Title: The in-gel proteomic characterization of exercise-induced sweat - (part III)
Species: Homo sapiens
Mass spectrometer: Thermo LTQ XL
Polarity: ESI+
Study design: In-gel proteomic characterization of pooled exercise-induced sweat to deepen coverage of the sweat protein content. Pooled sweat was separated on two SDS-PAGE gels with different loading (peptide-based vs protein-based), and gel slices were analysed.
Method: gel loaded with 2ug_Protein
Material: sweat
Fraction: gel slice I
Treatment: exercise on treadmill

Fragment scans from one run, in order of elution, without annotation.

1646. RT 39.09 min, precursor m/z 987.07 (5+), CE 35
911.28:11 928.05:15 932.42:74 967.62:12 968.28:14 1013.76:18 1051.26:9 1080.40:39 1113.37:15 1190.59:7 1201.25:8 1207.55:17 1236.95:14 1242.91:100

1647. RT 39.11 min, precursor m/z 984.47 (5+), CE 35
911.83:10 928.24:13 932.48:100 967.88:23 1013.68:16 1051.26:11 1080.58:29 1113.25:20 1193.51:28 1197.33:38 1197.94:84 1199.08:19 1242.57:59 1243.29:57

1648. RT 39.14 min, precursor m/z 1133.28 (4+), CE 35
1076.32:23 1080.49:24 1081.19:20 1113.81:59 1213.81:15 1314.85:15 1348.20:59 1349.06:17 1402.89:15 1426.57:27 1435.24:15 1440.85:100 1669.74:40 1670.80:34

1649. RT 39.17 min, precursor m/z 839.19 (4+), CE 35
758.52:88 764.78:17 770.86:100 802.59:18 808.21:43 808.81:27 821.41:33 822.38:28 825.58:32 826.26:89 860.57:34 896.60:19 1211.73:17 1299.49:23

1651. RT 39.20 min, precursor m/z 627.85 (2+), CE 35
247.21:33 375.20:58 463.88:38 488.46:27 601.44:28 619.07:61 651.21:22 730.69:64 767.37:36 862.60:47 880.55:76 944.76:54 1008.48:100 1107.69:94

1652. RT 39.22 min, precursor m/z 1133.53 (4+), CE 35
1076.44:22 1080.91:38 1113.41:20 1114.10:40 1175.84:14 1237.76:20 1261.26:15 1314.63:29 1347.90:16 1348.66:28 1440.13:14 1440.89:100 1669.70:45 1670.67:44

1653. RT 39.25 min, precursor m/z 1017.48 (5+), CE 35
965.86:20 970.49:91 985.00:11 985.60:37 987.38:12 999.48:14 1043.84:14 1064.12:19 1130.96:46 1164.00:18 1190.70:9 1207.60:17 1293.06:35 1293.69:100

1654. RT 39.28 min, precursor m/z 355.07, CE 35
266.99:100 269.05:3 284.86:18 336.41:2 337.17:5 339.06:4

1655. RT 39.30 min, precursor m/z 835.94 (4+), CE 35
758.57:74 759.61:60 765.15:57 765.88:43 780.30:44 803.27:59 817.99:49 819.98:29 822.43:100 1008.64:33 1009.45:68 1132.41:31 1133.08:30 1291.22:33

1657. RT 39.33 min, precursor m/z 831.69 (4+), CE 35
596.69:20 653.12:18 758.54:37 773.22:36 798.26:22 814.30:24 816.51:29 818.73:86 850.42:18 944.27:21 1001.83:100 1058.36:43 1069.28:23 1108.63:21

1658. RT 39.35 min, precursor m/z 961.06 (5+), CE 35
653.49:7 746.49:8 903.41:30 911.68:6 943.65:5 1079.53:6 1122.37:5 1144.01:13 1148.49:31 1173.00:7 1176.90:5 1203.50:8 1204.13:100 1304.54:5

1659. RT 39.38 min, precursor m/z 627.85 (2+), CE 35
247.26:25 375.40:71 464.01:31 488.48:25 601.56:26 610.23:34 618.89:31 730.61:69 767.61:25 862.51:40 880.45:89 944.71:46 1008.55:100 1107.75:76
